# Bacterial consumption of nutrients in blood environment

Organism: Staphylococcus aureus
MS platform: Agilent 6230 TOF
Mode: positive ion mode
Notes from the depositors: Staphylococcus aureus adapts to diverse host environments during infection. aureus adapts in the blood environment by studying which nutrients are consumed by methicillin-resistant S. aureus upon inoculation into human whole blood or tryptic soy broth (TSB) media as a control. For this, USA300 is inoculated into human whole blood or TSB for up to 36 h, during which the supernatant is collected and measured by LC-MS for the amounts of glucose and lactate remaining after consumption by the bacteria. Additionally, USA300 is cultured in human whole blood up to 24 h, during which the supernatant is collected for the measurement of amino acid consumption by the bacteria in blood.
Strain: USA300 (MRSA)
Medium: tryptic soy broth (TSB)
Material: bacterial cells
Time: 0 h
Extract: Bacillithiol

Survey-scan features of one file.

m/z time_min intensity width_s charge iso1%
138.040 1.50 1.4e4 12 - -
91.075 1.50 1.3e4 16 - -
488.362 1.50 1.3e4 7 - -
182.191 1.50 1.3e4 14 - -
625.396 1.50 1.3e4 9 - -
520.434 1.50 1.3e4 252 - -
556.443 1.50 1.1e4 320 - -
717.346 1.50 1.1e4 278 - -
794.339 1.50 1.0e4 6 - -
506.349 1.52 2.8e4 15 - -
220.123 1.52 2.7e4 14 - -
347.258 1.52 2.6e4 4 - -
515.243 1.52 2.3e4 4 - -
468.115 1.52 2.3e4 22 - -
412.049 1.52 2.0e4 227 - -
619.437 1.52 1.9e4 7 - -
793.319 1.52 1.9e4 408 - -
144.983 1.52 1.8e4 9 - -
181.137 1.52 1.7e4 12 - -
957.648 1.52 1.6e4 15 - -
281.127 1.52 1.5e4 6 - -
605.429 1.52 1.5e4 5 - -
558.428 1.52 1.4e4 5 - -
465.380 1.52 1.2e4 20 - -
90.087 1.52 1.2e4 50 - -
614.144 1.52 1.2e4 16 - -
451.306 1.52 1.1e4 6 - -
152.075 1.52 1.0e4 19 - -
685.434 1.52 1.0e4 8 - -
169.086 1.52 9.8e3 15 - -
500.379 1.53 3.4e4 4 1 49
252.188 1.53 3.1e4 5 - -
509.235 1.53 3.1e4 3 - -
190.111 1.53 2.4e4 10 - -
481.292 1.53 2.1e4 5 - -
467.274 1.53 2.0e4 4 - -
614.488 1.53 1.9e4 318 - -
181.141 1.53 1.8e4 10 - -
425.216 1.53 1.6e4 6 - -
522.308 1.53 1.4e4 5 - -
